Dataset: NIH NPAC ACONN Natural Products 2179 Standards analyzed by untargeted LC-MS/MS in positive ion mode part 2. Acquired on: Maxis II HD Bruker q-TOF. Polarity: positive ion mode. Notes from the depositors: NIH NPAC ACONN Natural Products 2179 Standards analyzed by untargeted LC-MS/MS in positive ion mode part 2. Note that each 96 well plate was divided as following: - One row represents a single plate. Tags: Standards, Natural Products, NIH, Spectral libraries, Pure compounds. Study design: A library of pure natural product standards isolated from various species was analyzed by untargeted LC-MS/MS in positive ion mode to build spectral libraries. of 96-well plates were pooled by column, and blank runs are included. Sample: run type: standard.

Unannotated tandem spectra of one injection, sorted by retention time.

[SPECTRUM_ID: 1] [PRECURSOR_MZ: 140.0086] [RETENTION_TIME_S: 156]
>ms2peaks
78.9966 43,
79.0202 17,
80.9929 26,
88.9913 38,
90.0977 19,
93.0365 8,
97.0056 100,
98.0046 12,
99.0045 69,
101.9918 14,
102.9703 9,
104.9548 9,
107.9634 12,
108.9704 10,
115.0197 8,
117.0122 16,
118.9951 14,
122.0222 6,
123.9781 7,
124.9615 21,
124.9943 8,
125.9714 9,
126.9751 6

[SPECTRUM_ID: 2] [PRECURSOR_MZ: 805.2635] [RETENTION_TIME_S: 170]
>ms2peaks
147.0555 21,
199.0487 28,
211.0880 17,
239.0825 6,
403.1400 100,
404.1448 19

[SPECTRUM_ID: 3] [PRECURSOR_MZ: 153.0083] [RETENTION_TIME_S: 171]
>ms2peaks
74.9303 18,
78.9980 33,
90.9725 6,
97.0076 100,
98.9952 6,
100.0089 10,
101.0137 55,
104.9600 6,
104.9980 13,
106.9769 5,
108.9879 29,
109.0107 18,
110.0190 23,
114.0042 6,
118.0167 10,
120.9387 8,
122.9729 9,
123.0085 6,
123.9773 9,
125.9582 8,
132.9266 6,
138.9646 6,
139.0018 9,
140.9800 39,
141.0152 32,
141.9937 7,
150.9488 6,
150.9701 6

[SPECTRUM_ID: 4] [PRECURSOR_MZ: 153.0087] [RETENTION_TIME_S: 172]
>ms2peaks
72.9339 7,
74.9302 13,
78.9976 20,
79.0176 40,
88.9916 17,
90.9486 13,
91.9753 9,
92.0078 8,
97.0075 100,
101.0123 32,
105.0002 21,
105.9646 7,
108.9865 18,
109.0087 8,
110.0183 45,
114.0014 9,
115.0186 7,
118.0164 28,
118.9878 8,
123.0094 14,
125.9566 18,
132.0148 9,
132.9522 7,
139.0013 11,
139.9352 9,
140.9787 32,
141.0142 16,
141.9893 34

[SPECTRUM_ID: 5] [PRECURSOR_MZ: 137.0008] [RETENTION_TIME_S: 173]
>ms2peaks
76.9976 7,
77.9872 11,
78.0129 5,
86.0032 29,
86.9929 100,
87.9942 4,
90.0056 5,
95.0088 96,
95.9978 67,
96.1114 6,
104.0154 36,
113.0190 5,
116.0065 9,
118.9929 6,
120.9584 5

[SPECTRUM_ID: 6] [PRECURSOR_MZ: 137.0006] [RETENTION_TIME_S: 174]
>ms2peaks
71.9303 6,
76.9914 10,
77.9870 26,
78.9897 4,
85.9792 12,
86.0023 25,
86.9925 86,
88.9934 4,
95.0078 100,
95.9984 95,
98.9984 5,
102.9515 5,
104.0141 73,
105.0103 4,
109.9863 4,
116.0047 31,
118.9464 7,
120.0013 4,
125.0099 12

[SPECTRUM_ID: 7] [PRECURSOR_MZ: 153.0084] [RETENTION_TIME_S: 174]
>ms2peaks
71.9317 8,
72.9370 7,
74.9304 30,
78.9827 7,
78.9972 23,
79.0164 5,
88.9908 33,
90.9506 10,
97.0082 100,
101.0161 17,
102.9397 5,
104.9952 24,
106.9724 6,
108.9588 12,
110.0180 18,
115.0171 5,
115.9841 10,
118.0163 45,
122.9696 30,
123.0092 42,
124.0086 9,
134.9156 8,
138.9995 16,
140.9803 34,
141.0097 7,
141.9850 6,
142.9977 13,
150.9617 13

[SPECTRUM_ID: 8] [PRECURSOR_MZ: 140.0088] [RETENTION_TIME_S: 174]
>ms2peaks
78.9971 38,
79.0215 13,
80.9922 11,
87.0991 15,
88.9938 30,
92.9940 10,
95.0055 11,
97.0075 100,
98.9902 24,
99.0029 50,
101.9951 13,
107.9602 10,
109.9803 15,
117.0130 22,
119.0162 17,
120.9506 7,
124.9656 63,
125.0032 7,
125.9728 15

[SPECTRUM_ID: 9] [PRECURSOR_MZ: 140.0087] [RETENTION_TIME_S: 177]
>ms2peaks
78.9983 17,
80.9818 18,
90.9893 17,
97.0086 89,
99.0035 100,
106.9496 5,
115.0071 16,
117.0146 31,
120.0188 25,
122.9707 7,
124.9654 43

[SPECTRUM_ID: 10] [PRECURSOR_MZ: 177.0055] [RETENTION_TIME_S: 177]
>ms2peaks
76.9973 6,
77.9918 5,
86.0034 36,
86.9948 13,
87.9986 5,
95.0090 100,
96.0061 27,
97.0021 14,
104.0138 44,
105.0125 21,
108.9959 9,
116.0049 21,
117.0020 16,
117.9993 12,
125.0105 13,
126.0083 7,
146.0075 4,
147.0056 12

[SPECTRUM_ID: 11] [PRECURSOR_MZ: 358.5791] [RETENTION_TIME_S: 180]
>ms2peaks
116.0021 21,
125.0102 20,
130.0667 27,
144.0784 28,
147.0572 23,
154.0658 31,
169.0764 45,
171.0915 100,
183.0905 30,
185.1070 21,
188.0744 19,
188.0844 17,
199.0866 77,
200.0837 18,
211.0859 21,
221.0241 55,
228.0769 26,
228.1123 21,
229.0796 37,
239.0333 35,
262.0484 23,
263.0430 18,
264.0696 21,
277.0487 29,
280.0630 46,
281.0495 53,
305.0378 21,
320.0564 43

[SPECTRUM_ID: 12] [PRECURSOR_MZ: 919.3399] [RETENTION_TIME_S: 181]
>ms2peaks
171.0909 63,
172.0954 6,
199.0865 100,
200.0903 13,
228.0767 21,
229.0763 4,
240.0738 5,
426.1581 35,
427.1610 10,
458.1855 8,
476.1894 6

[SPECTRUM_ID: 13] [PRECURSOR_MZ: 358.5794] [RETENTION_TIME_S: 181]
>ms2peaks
116.0017 19,
130.0591 21,
163.0790 16,
168.0702 20,
171.0915 100,
173.1007 15,
188.0837 27,
193.0267 15,
196.0562 15,
199.0876 48,
200.0903 24,
211.0814 15,
213.0720 15,
226.1162 18,
229.0776 24,
239.0377 42,
245.0225 20,
249.0580 18,
249.0886 18,
260.0729 31,
262.0497 37,
280.0628 42,
281.0451 52,
294.0825 20,
305.0406 35,
308.0409 17,
320.0589 33,
340.2084 48

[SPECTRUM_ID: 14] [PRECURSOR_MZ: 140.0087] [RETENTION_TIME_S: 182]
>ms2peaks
78.9977 23,
80.9909 8,
88.9914 7,
96.9626 11,
97.0071 100,
97.9947 5,
99.0024 76,
108.0144 9,
108.9993 7,
110.0107 12,
110.9853 6,
117.0129 12,
119.0124 10,
120.9637 5,
124.9644 17,
126.9826 9,
127.9492 7

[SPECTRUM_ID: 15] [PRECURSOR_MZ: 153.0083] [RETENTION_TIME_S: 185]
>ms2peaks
74.9301 7,
78.9931 23,
79.0186 15,
88.9903 32,
90.9808 16,
97.0066 100,
100.9476 10,
101.0094 22,
101.1375 13,
102.0155 8,
102.8741 8,
104.9599 8,
106.9742 17,
106.9944 8,
108.9880 26,
109.0106 33,
110.0180 42,
118.9855 7,
122.9685 14,
124.9633 8,
126.9969 10,
134.9181 9,
139.0020 25,
140.9788 23,
141.0155 26,
141.9873 27,
142.9948 10,
150.9640 8

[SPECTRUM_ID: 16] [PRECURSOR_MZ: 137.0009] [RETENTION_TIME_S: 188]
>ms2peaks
71.0060 7,
77.9870 32,
78.0338 5,
79.9940 5,
86.0019 34,
86.9919 81,
87.9965 7,
95.0090 100,
95.9982 90,
97.0008 14,
99.0052 7,
102.9516 5,
104.0144 83,
107.0025 6,
107.9917 7,
108.9864 4,
116.0053 30,
118.9921 4,
120.9646 7,
123.9443 4

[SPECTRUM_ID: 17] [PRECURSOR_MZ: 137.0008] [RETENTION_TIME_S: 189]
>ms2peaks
77.9874 26,
78.9913 4,
86.0037 31,
86.9921 71,
87.9995 6,
95.0087 100,
95.9983 61,
97.0023 8,
99.0034 7,
102.9494 5,
104.0135 46,
116.0041 15,
125.0104 13

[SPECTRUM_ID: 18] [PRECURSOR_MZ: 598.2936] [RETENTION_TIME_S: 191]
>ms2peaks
134.0945 1,
135.1008 1,
151.0867 1,
191.1159 1,
192.1195 1,
219.0734 1,
236.1329 1,
262.1502 1,
272.1347 1,
289.1334 1,
295.1451 1,
316.8839 1,
317.1629 1,
318.1386 1,
338.1812 2,
350.1723 1,
369.8514 1,
392.6905 1,
397.2154 1,
423.2419 3,
433.7289 1,
464.2242 2,
465.2179 1,
523.2601 1,
570.3076 12,
571.3112 3,
572.3290 2,
598.3016 100

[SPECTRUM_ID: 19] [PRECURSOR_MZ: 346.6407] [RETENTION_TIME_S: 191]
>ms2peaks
136.0153 10,
138.0330 6,
165.0546 22,
166.0266 5,
168.0425 5,
193.0489 11,
209.0444 100,
233.0807 8,
315.0846 4

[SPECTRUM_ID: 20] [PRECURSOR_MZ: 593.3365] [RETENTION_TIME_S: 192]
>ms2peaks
70.0638 14,
120.0798 5,
134.0963 100,
135.1007 9,
141.1019 21,
162.0904 16,
169.0976 29,
169.1324 44,
170.1371 6,
190.0858 10,
197.1288 29,
205.1369 13,
206.1356 5,
233.1302 24,
268.1696 6,
309.1584 16,
316.2043 8,
344.1975 29,
376.1560 5,
387.2377 6,
415.2365 7,
429.2516 31,
430.2539 6,
505.2788 9,
548.3245 7,
549.3228 6,
576.3186 66,
577.3258 21

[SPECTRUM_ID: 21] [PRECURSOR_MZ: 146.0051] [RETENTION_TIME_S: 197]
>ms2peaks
70.9561 14,
74.0024 21,
79.0162 29,
86.0029 21,
86.1175 28,
86.9932 65,
87.9034 12,
88.9691 25,
90.9467 67,
95.0051 100,
95.0501 25,
100.9411 34,
104.0156 54,
116.0083 19,
116.9096 13,
118.9539 29,
133.9107 22,
134.9201 37,
137.9196 14,
138.9336 22

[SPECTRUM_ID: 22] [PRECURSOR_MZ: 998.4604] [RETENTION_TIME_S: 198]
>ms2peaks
207.0650 31,
208.0679 7,
491.2295 100,
492.2327 22

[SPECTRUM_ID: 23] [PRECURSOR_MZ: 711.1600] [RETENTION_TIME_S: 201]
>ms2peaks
229.0938 7,
257.0772 7,
309.1417 7,
327.1496 11,
367.0785 100,
368.0878 13,
635.2274 8

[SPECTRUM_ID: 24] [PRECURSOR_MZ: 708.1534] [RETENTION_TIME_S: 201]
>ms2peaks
167.0331 25,
199.0841 21,
217.9538 17,
229.0874 61,
257.0858 82,
258.0749 17,
270.0487 15,
285.0739 50,
286.0847 15,
301.0582 18,
303.0943 17,
308.9720 17,
309.1313 18,
313.0547 32,
316.9401 17,
327.1476 14,
341.0388 46,
345.0981 16,
346.1019 28,
359.0401 25,
365.1335 16,
373.1194 20,
377.0593 100,
378.0623 23,
459.1836 14,
536.1178 15,
565.0717 16,
592.1327 15

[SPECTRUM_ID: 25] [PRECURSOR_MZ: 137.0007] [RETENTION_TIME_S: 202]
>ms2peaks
76.9986 10,
77.9876 20,
86.0040 29,
86.9924 100,
87.9274 7,
94.9836 5,
95.0084 62,
95.9988 98,
102.9513 6,
104.0140 48,
116.0055 23,
125.0116 12

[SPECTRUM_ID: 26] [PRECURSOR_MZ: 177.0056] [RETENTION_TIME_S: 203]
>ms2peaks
76.9980 4,
86.0025 28,
86.9933 11,
95.0088 100,
96.0065 38,
97.0025 9,
104.0144 57,
105.0122 11,
107.0026 7,
108.9955 7,
116.0053 10,
117.0043 12,
117.9995 7,
125.0114 14,
126.0078 7,
146.0093 4

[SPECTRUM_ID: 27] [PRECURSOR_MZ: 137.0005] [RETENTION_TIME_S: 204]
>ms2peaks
76.9889 8,
77.9857 18,
86.0027 47,
86.0747 5,
86.9921 100,
87.9943 8,
91.0261 5,
95.0076 95,
95.9989 77,
99.0095 7,
104.0134 44,
116.0038 13,
125.0105 8

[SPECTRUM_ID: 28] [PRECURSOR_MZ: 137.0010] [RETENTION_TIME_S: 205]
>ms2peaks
76.9957 7,
77.9875 21,
80.0105 8,
86.0036 21,
86.1140 4,
86.9930 100,
87.9726 6,
88.9710 5,
88.9911 5,
90.9369 4,
95.0090 82,
95.9974 68,
97.0060 13,
99.0051 5,
104.0132 53,
107.9917 6,
109.9181 5,
116.0042 22,
118.9484 4,
120.0411 4,
120.9634 6

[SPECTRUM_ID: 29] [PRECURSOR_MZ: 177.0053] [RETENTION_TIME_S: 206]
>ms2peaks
76.9985 10,
86.0030 20,
86.9936 14,
87.9986 10,
95.0083 100,
96.0062 39,
97.0011 7,
104.0145 43,
105.0132 6,
107.0007 5,
108.9936 5,
116.0046 23,
117.0036 18,
117.9988 10,
125.0110 10,
126.0076 11,
146.0083 6,
147.0041 12

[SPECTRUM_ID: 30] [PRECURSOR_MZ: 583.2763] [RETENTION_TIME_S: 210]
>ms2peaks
109.1024 14,
168.0684 100,
169.0755 99,
170.0790 12,
181.0760 6,
182.0786 6,
241.1020 5,
583.2845 86

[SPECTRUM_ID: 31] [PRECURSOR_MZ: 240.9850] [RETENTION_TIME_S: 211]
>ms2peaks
84.9588 100,
102.9703 37,
110.0218 10,
120.0180 4,
120.9807 17,
121.9937 5,
129.0663 5,
132.0865 7,
140.0019 7,
142.0636 5,
152.9948 4,
159.0063 7,
162.9742 40,
165.9282 5,
176.0546 8,
180.9857 32,
190.0465 5,
197.1254 5,
198.9962 8

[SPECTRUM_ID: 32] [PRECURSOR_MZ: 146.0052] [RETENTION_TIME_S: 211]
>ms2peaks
77.9855 10,
79.0145 6,
86.9937 60,
87.9057 7,
87.9305 5,
90.9482 22,
95.0106 100,
95.9945 8,
96.0100 14,
98.8696 5,
100.9411 18,
104.0141 47,
106.9984 14,
107.9815 7,
108.9585 10,
116.0040 8,
116.9085 9,
116.9737 6,
119.9245 8,
120.9656 9,
124.9328 4,
125.0055 24,
125.9945 10,
134.9164 18,
134.9501 8

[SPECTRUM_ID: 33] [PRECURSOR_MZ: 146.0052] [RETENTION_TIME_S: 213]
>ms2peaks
70.9560 15,
72.9360 5,
72.9618 14,
76.9968 8,
77.9855 8,
78.9873 9,
79.9848 6,
86.0059 30,
86.9781 8,
86.9942 37,
87.9917 24,
88.9651 10,
90.9477 20,
95.0101 100,
95.9985 52,
96.9984 9,
100.9437 11,
101.9429 7,
104.0137 35,
108.9587 11,
116.9082 16,
116.9701 9,
116.9915 12,
122.9584 7,
125.0109 7,
133.9448 8,
134.9201 17,
136.9565 13

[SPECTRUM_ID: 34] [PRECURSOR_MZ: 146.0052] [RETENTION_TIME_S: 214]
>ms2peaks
72.9338 21,
76.9993 26,
77.9871 94,
86.0023 52,
88.0015 23,
88.9680 18,
90.9486 14,
95.0087 100,
95.9995 66,
96.0424 16,
97.9940 26,
107.9910 31,
108.9610 58,
116.9100 25,
118.9066 14,
121.9291 12,
123.9594 14,
124.9932 13,
134.9194 57,
135.9177 16

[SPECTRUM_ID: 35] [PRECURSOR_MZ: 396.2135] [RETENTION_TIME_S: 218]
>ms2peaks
81.0312 15,
81.0693 21,
91.0533 5,
95.0836 5,
109.1008 100,
110.1042 9,
137.0961 17,
224.1049 12,
379.3136 5,
396.2174 8

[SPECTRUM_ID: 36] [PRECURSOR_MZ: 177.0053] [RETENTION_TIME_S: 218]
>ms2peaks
76.9969 9,
77.9927 7,
86.0028 21,
86.9940 20,
91.0519 4,
95.0093 100,
96.0058 29,
97.0006 19,
104.0140 42,
105.0125 15,
108.9939 8,
116.0057 16,
117.0017 11,
118.0011 7,
125.0097 10,
126.0092 11,
147.0069 6

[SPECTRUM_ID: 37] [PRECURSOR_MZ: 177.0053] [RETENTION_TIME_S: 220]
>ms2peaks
76.9980 12,
77.9893 8,
79.0190 9,
86.0032 35,
86.9970 17,
87.9958 11,
95.0088 100,
96.0051 36,
97.0052 11,
104.0140 48,
105.0102 17,
107.9944 4,
108.9975 10,
116.0052 36,
117.0026 15,
118.0000 5,
125.0100 12,
126.0009 7,
147.0036 8

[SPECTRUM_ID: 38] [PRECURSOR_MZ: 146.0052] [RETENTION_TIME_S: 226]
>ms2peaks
72.9360 16,
76.9991 10,
77.9871 54,
85.0340 16,
86.0029 37,
86.9916 10,
87.9252 7,
88.9050 6,
90.0006 14,
90.9516 10,
91.0137 7,
95.0088 100,
95.9950 55,
100.9458 10,
102.9546 6,
104.0146 53,
106.9224 6,
108.0113 8,
114.9133 6,
115.9797 6,
116.0073 8,
116.8652 6,
117.1496 6,
118.1167 5,
120.9659 13,
125.0075 9,
134.9202 12,
136.9152 5

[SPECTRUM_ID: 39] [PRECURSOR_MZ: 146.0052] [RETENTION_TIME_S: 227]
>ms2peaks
77.9857 31,
86.0025 46,
86.9923 77,
87.9056 20,
88.9685 16,
90.9486 8,
95.0077 100,
95.9995 22,
97.0013 19,
101.0175 15,
104.0122 35,
107.9241 6,
116.0069 15,
116.9051 7,
117.9398 15,
119.9259 11,
124.9365 11,
125.0085 13,
128.0548 8,
128.9621 5,
134.9186 23

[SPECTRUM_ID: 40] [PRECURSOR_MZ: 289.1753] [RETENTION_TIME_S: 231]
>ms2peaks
74.9268 14,
107.0741 15,
128.0597 17,
137.0142 19,
149.0368 18,
159.1118 10,
167.0801 7,
170.9184 6,
171.0827 7,
176.8789 16,
183.0783 10,
184.0903 26,
185.1098 15,
186.1376 10,
188.9245 14,
195.0958 16,
199.0748 10,
207.0227 5,
209.0457 10,
227.0532 8,
247.0879 27,
263.1091 7,
272.0385 10,
273.0939 13,
274.0111 10,
289.1781 100

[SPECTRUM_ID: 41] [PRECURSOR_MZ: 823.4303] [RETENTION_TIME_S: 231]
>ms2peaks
254.0924 10,
269.1150 9,
423.2161 100,
424.2180 19

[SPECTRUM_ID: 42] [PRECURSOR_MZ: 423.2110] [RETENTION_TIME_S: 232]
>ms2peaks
81.0676 4,
105.0702 4,
109.0996 5,
133.1007 4,
134.0674 4,
136.8609 8,
158.0739 4,
159.0759 5,
159.1174 4,
159.9805 4,
168.0898 5,
175.0788 4,
193.1003 5,
197.0930 7,
197.1426 4,
217.0529 4,
229.1185 4,
237.0805 4,
248.0892 5,
254.0923 20,
255.0962 5,
260.1589 4,
261.0930 4,
269.1152 26,
270.1211 7,
309.1673 4,
348.1683 4,
423.2151 100

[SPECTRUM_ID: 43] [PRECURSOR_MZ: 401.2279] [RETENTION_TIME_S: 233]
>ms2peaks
81.0312 17,
81.0648 11,
95.0497 10,
107.0845 12,
109.1017 100,
110.1044 13,
133.0650 22,
133.1038 4,
137.0957 14,
142.0758 8,
153.0684 5,
157.0574 4,
157.1010 6,
168.0955 14,
181.0660 6,
183.1122 13,
184.0831 6,
201.1248 4,
211.1118 14,
230.1220 7,
283.2654 18,
383.2279 27

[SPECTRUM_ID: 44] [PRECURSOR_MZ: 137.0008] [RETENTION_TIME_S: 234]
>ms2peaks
71.0044 9,
77.9868 12,
86.0031 40,
86.9679 6,
86.9940 100,
87.9922 6,
95.0079 83,
95.0750 6,
95.9987 37,
97.0022 16,
99.0052 14,
100.9805 15,
104.0121 40,
107.0004 8,
116.0067 14,
125.0119 9

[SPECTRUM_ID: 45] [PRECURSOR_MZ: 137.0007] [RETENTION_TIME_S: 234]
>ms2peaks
76.9229 7,
76.9979 6,
77.9727 6,
77.9877 27,
86.0025 56,
86.9932 100,
87.9995 17,
88.9912 6,
89.9975 8,
92.9479 7,
94.9901 10,
95.0079 79,
95.0766 10,
95.9987 84,
97.0015 6,
100.9820 6,
103.9220 4,
104.0134 50,
108.0097 9,
116.0065 6,
125.0106 5

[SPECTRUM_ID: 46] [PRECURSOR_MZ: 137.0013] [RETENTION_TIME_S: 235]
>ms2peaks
76.9969 5,
77.9873 69,
78.9923 19,
86.0042 11,
86.9921 100,
87.9269 5,
87.9969 18,
88.9137 6,
95.0085 70,
95.9977 98,
96.9862 8,
101.9984 8,
104.0131 53,
107.9905 8,
120.9623 9,
125.0144 6,
134.9843 4

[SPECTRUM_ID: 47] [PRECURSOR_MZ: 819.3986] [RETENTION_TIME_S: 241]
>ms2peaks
146.9805 6,
221.0527 5,
252.0779 13,
267.0993 17,
321.1454 10,
421.2001 100,
421.2321 77,
422.2006 25,
423.2148 5

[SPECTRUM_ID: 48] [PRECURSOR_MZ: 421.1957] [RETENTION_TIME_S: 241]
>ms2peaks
107.0480 4,
107.0874 4,
130.0177 5,
134.0684 6,
146.9820 11,
155.0171 4,
157.0628 4,
164.9902 8,
171.0835 6,
203.0490 20,
221.0498 12,
252.0716 7,
267.0940 5,
321.1426 100,
322.1651 8

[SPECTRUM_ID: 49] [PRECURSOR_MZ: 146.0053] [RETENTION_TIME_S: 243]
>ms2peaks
87.0052 10,
88.9144 9,
88.9682 12,
95.0084 100,
95.9971 22,
100.9367 11,
104.0157 26,
108.9574 12,
118.9688 8,
120.9197 6,
125.0100 10,
125.9339 10,
134.9210 26

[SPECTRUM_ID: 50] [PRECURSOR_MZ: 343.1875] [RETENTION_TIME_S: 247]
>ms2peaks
81.0335 8,
81.0702 5,
95.0497 9,
105.0706 7,
109.1016 33,
119.0506 9,
128.0617 90,
129.0669 9,
137.0947 4,
141.0672 5,
143.0850 100,
144.0886 9,
145.0669 5,
155.0593 14,
161.1002 5,
171.0808 64,
172.0875 6,
174.0679 70,
175.0715 8,
189.0916 45

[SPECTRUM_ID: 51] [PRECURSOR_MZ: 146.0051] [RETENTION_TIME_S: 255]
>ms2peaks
77.9872 22,
86.0052 13,
86.9783 21,
95.0088 100,
95.9990 37,
117.9127 14,
125.0134 17,
130.9684 11,
134.9203 8
